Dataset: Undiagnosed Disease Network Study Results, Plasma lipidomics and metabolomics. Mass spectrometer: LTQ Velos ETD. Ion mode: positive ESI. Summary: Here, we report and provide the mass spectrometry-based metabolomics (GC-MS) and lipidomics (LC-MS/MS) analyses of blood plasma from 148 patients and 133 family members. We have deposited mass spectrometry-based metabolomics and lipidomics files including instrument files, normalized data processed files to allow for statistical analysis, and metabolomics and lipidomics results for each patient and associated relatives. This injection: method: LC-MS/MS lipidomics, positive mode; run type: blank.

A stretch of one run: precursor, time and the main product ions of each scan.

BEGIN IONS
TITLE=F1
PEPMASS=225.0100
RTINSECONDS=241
81.105 6
95.127 9
100.071 6
121.147 15
149.088 7
164.898 42
166.091 14
166.984 22
179.158 10
189.117 13
199.133 8
207.205 100
208.218 22
211.058 7
END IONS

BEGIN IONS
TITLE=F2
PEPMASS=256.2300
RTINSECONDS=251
97.991 1
98.975 5
117.865 1
123.116 1
141.127 2
143.143 29
156.137 1
168.138 1
169.122 1
172.168 1
201.085 1
213.971 1
214.953 5
228.231 1
238.216 29
256.227 100
END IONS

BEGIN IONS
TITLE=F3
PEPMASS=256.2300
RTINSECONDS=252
143.168 47
156.168 4
197.105 3
214.985 2
232.084 2
238.299 100
239.249 12
END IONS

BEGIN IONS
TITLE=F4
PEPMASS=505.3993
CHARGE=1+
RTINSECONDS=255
223.065 6
261.016 6
279.196 5
283.126 9
320.368 8
339.139 7
347.111 5
363.162 6
371.767 11
380.973 5
387.096 7
407.172 5
415.036 8
417.354 8
419.986 20
421.118 15
423.099 4
429.082 13
432.386 6
443.045 7
443.953 4
444.998 24
445.962 16
447.029 100
458.789 5
461.356 21
462.179 8
464.233 7
465.955 8
469.076 6
477.045 28
478.029 4
479.916 8
487.176 36
488.075 17
496.897 25
END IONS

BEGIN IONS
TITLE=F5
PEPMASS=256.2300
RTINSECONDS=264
98.975 4
123.117 1
130.039 1
141.127 3
143.143 30
148.843 1
157.073 1
159.132 1
169.123 1
183.156 1
213.968 1
214.954 4
228.231 2
238.217 27
242.197 1
256.227 100
END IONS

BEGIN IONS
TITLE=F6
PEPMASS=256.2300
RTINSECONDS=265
143.150 38
156.145 3
186.202 3
196.015 6
196.953 3
210.204 5
228.257 8
238.177 100
239.132 5
END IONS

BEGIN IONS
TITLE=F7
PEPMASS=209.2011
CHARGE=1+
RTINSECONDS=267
85.070 5
123.099 6
136.970 23
139.100 18
149.183 55
151.159 27
152.177 11
153.000 6
155.117 6
165.793 8
167.179 47
169.976 4
173.177 7
181.026 10
191.131 100
END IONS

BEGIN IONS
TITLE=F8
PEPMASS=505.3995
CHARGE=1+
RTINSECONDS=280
168.162 9
227.213 6
345.226 6
351.278 9
361.184 9
370.428 11
371.202 22
387.230 9
405.461 10
409.190 6
410.866 6
415.000 6
418.063 7
419.949 9
421.068 7
423.046 21
423.972 11
434.027 8
443.263 9
445.171 6
446.139 23
447.067 100
451.318 5
457.189 16
460.964 21
463.110 16
464.667 17
465.267 9
466.845 10
469.374 12
470.193 6
478.884 32
479.895 14
487.261 43
488.212 26
497.445 7
END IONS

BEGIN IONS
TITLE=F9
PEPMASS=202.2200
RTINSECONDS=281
143.154 5
160.995 6
162.015 6
166.094 2
184.083 100
185.214 10
END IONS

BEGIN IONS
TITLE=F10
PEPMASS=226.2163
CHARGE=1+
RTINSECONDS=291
86.120 100
100.119 44
115.131 7
126.107 6
139.130 7
140.045 18
141.187 56
144.168 8
147.971 12
155.200 23
156.117 3
156.939 8
166.064 23
167.063 67
180.203 4
181.204 5
184.020 10
198.108 16
208.167 59
209.151 9
END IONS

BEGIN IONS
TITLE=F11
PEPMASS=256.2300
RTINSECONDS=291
98.975 5
125.130 1
138.880 1
141.128 4
143.143 31
168.138 1
169.123 2
172.169 2
210.221 2
210.987 1
213.237 1
213.970 1
214.953 3
228.233 2
238.216 29
256.227 100
END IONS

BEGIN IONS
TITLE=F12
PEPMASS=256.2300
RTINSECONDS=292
141.142 4
143.172 35
238.266 100
END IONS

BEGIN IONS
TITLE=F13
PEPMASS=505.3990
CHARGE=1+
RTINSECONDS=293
144.853 8
157.983 10
245.133 13
249.285 12
266.204 12
270.861 22
277.289 18
281.114 8
311.282 9
343.224 10
344.226 24
371.244 9
385.196 10
387.210 10
389.193 16
391.199 11
420.003 26
420.952 62
423.306 11
428.191 15
428.943 13
434.053 16
445.093 26
446.282 35
447.236 100
448.118 16
451.294 8
461.033 29
461.939 30
463.244 37
470.208 10
479.000 10
487.317 37
488.116 31
489.008 9
497.115 55
END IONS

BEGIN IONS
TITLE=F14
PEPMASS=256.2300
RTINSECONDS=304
97.991 1
98.975 4
114.925 1
123.117 1
141.127 3
143.143 30
156.138 1
168.138 1
169.123 1
172.169 1
174.939 1
213.970 1
214.954 3
228.232 1
238.216 28
256.227 100
END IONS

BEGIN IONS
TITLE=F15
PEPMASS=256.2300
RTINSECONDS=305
143.126 36
197.016 3
214.006 2
215.107 2
238.221 100
239.193 5
END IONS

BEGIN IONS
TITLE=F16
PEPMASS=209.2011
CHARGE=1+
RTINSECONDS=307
85.111 5
98.940 4
124.995 4
139.151 8
149.017 44
150.076 20
151.005 18
152.144 5
153.149 15
167.213 14
173.196 12
182.147 33
191.167 100
192.042 5
END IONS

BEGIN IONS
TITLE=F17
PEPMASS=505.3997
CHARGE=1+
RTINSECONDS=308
178.948 5
235.130 6
241.178 4
243.033 5
344.089 4
352.956 6
359.041 5
365.424 7
371.146 14
383.940 5
386.019 4
387.161 8
405.118 9
407.213 4
419.928 14
421.236 7
422.786 7
425.065 7
428.857 16
444.383 4
445.030 13
447.078 100
447.997 13
459.388 4
460.959 33
462.141 4
463.126 18
464.887 9
473.096 5
478.033 4
478.926 8
480.012 6
487.190 43
488.286 34
496.378 7
497.059 7
END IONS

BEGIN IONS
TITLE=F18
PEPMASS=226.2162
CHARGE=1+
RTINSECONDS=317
123.037 14
136.033 31
138.085 18
140.147 93
154.020 18
156.143 29
166.162 81
184.161 38
193.230 36
208.165 100
END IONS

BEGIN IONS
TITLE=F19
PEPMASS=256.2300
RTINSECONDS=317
97.991 1
98.975 4
141.128 2
143.143 32
156.138 1
168.137 1
169.122 1
172.169 1
184.170 1
213.970 1
214.953 2
228.232 1
238.216 30
256.227 100
END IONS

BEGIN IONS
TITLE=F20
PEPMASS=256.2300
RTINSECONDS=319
125.047 2
140.959 2
143.127 41
238.236 100
239.110 5
END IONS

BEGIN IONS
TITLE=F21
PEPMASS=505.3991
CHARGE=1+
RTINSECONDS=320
156.087 6
164.923 12
255.094 10
281.192 6
312.896 9
329.009 9
346.228 8
357.171 8
371.252 15
372.316 19
376.979 15
385.148 12
387.210 9
393.097 6
394.329 7
399.349 8
403.100 20
411.234 9
419.862 11
420.872 20
422.895 11
429.076 21
429.934 9
445.751 31
447.121 100
448.257 10
458.252 7
461.123 28
463.094 19
464.247 21
465.092 6
467.174 8
471.249 13
472.936 7
487.112 59
488.299 25
END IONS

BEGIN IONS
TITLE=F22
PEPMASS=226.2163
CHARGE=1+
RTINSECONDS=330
89.012 21
112.104 30
123.136 23
136.861 12
140.919 100
154.200 52
168.179 19
180.935 35
185.071 11
194.144 26
END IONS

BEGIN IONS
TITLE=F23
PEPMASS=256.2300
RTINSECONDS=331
98.975 4
141.128 3
143.143 32
156.139 1
168.138 1
169.122 1
172.171 1
210.222 1
213.972 1
214.954 3
238.216 30
256.227 100
END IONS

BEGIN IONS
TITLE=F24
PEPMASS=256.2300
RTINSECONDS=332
141.147 2
156.152 3
168.197 2
215.141 2
228.067 2
238.181 100
239.144 3
END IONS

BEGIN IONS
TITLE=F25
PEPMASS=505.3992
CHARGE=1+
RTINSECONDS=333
128.912 6
215.236 7
222.898 7
281.265 9
300.797 7
351.259 6
368.889 6
371.209 6
372.122 17
373.995 6
385.223 17
402.733 19
405.250 7
409.210 7
416.945 13
419.835 11
420.817 23
422.933 14
424.251 12
427.345 6
443.070 5
444.847 11
446.427 36
447.253 100
449.181 7
451.515 7
461.051 29
462.927 25
463.891 15
464.907 7
468.987 10
478.788 29
480.076 8
483.288 5
487.171 46
488.196 41
END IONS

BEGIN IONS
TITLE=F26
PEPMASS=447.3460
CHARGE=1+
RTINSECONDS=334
84.090 4
99.136 20
128.962 7
141.085 91
142.143 65
148.943 10
167.089 6
289.070 58
290.141 100
294.269 5
307.281 15
308.343 23
325.359 3
330.035 4
335.288 4
346.313 6
349.058 10
363.032 21
363.984 3
365.453 6
366.129 3
367.021 6
369.101 8
370.304 10
386.009 6
388.171 11
389.165 6
390.231 21
391.156 7
404.041 5
407.207 7
412.297 3
413.416 4
422.886 3
430.308 23
431.931 19
END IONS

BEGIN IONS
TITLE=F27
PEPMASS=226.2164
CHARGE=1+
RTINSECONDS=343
109.105 7
126.164 6
127.160 10
140.159 12
154.110 24
155.111 15
166.199 49
167.176 94
208.054 100
END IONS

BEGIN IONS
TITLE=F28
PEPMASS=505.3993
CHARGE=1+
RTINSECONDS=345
143.011 7
165.005 8
193.188 7
252.970 8
299.957 8
305.255 9
309.330 10
312.980 15
331.221 11
333.242 8
345.125 7
351.346 16
371.235 23
391.145 11
404.382 9
410.216 8
419.894 10
421.002 30
423.116 22
428.989 22
443.157 14
445.127 9
446.069 33
447.036 100
447.850 9
452.420 11
459.460 9
462.174 15
463.101 20
463.997 14
470.407 19
479.003 22
487.106 54
488.064 53
488.858 17
496.925 69
END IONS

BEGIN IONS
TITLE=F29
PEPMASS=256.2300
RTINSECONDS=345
98.975 4
141.127 4
143.143 32
168.138 1
169.122 2
172.169 1
210.221 1
214.953 2
228.232 1
238.216 30
256.227 100
END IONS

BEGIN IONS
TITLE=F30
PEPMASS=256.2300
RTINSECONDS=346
141.078 2
143.181 38
215.016 2
238.184 100
239.110 7
END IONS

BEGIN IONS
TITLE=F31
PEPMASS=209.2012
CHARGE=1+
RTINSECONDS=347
99.063 8
123.937 2
125.116 4
135.160 3
139.114 43
149.109 73
151.057 8
152.159 6
165.150 5
167.192 23
182.220 27
191.239 100
192.123 7
END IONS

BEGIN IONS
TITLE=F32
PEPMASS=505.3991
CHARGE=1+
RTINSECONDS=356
157.077 10
229.091 8
245.177 8
281.101 10
287.006 17
312.041 8
371.253 52
376.156 7
378.859 12
399.350 14
402.742 16
412.126 7
416.807 7
418.923 8
419.823 7
420.930 23
431.258 9
435.304 10
443.036 14
445.038 53
446.038 19
447.206 100
448.183 7
451.236 11
460.981 46
463.111 57
470.344 8
474.282 12
475.244 14
479.051 18
480.229 21
482.389 20
487.276 93
488.266 44
489.191 24
496.886 27
END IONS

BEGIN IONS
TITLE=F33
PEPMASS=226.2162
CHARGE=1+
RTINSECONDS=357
58.005 12
83.095 13
140.172 34
142.118 7
149.121 10
155.133 36
166.127 38
167.103 64
168.214 26
169.049 4
182.170 6
192.185 11
208.141 100
209.266 40
END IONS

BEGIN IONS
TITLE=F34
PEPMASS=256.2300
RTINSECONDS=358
97.990 1
98.975 3
141.127 3
143.143 33
156.139 1
168.137 1
169.123 1
172.168 1
210.221 1
214.954 2
228.230 1
238.216 28
256.227 100
END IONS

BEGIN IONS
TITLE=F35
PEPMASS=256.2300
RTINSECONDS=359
88.102 27
125.128 3
143.126 33
196.012 5
214.163 2
228.266 4
238.194 100
239.073 3
END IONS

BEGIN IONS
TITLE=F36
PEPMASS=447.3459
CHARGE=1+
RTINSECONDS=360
141.084 100
142.121 43
148.959 15
289.064 53
290.205 99
307.247 10
308.208 30
343.200 5
362.926 7
364.246 2
365.979 7
367.061 5
369.225 5
388.216 8
388.851 8
389.987 14
404.202 4
406.354 4
407.414 5
430.265 13
431.317 17
432.145 13
440.109 13
END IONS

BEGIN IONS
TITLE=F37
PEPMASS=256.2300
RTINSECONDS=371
98.975 2
141.127 3
143.143 30
168.138 1
169.122 1
172.169 1
210.219 1
214.953 1
228.232 1
238.216 28
256.227 100
END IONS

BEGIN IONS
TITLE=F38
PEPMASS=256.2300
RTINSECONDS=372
85.118 3
88.111 29
141.134 2
143.132 35
228.153 4
238.189 100
END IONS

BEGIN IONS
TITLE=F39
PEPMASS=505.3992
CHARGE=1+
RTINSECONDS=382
129.030 7
190.245 5
204.866 4
259.285 3
296.175 5
299.143 4
345.186 5
371.198 29
381.350 4
385.151 8
392.955 8
405.243 6
407.303 5
410.073 7
417.985 5
423.142 5
429.220 6
442.792 5
443.959 3
445.283 31
446.103 6
447.276 100
449.332 11
461.291 20
461.918 9
463.141 9
465.910 4
470.235 10
479.202 9
480.251 6
482.942 4
486.671 10
487.438 45
488.492 44
489.213 6
497.219 45
END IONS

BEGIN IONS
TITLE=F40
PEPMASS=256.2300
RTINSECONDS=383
98.975 5
111.038 1
141.127 3
143.143 31
156.138 2
166.939 1
168.138 1
169.122 1
172.169 1
197.154 1
197.160 1
210.222 1
214.953 2
228.232 1
238.216 27
256.227 100
END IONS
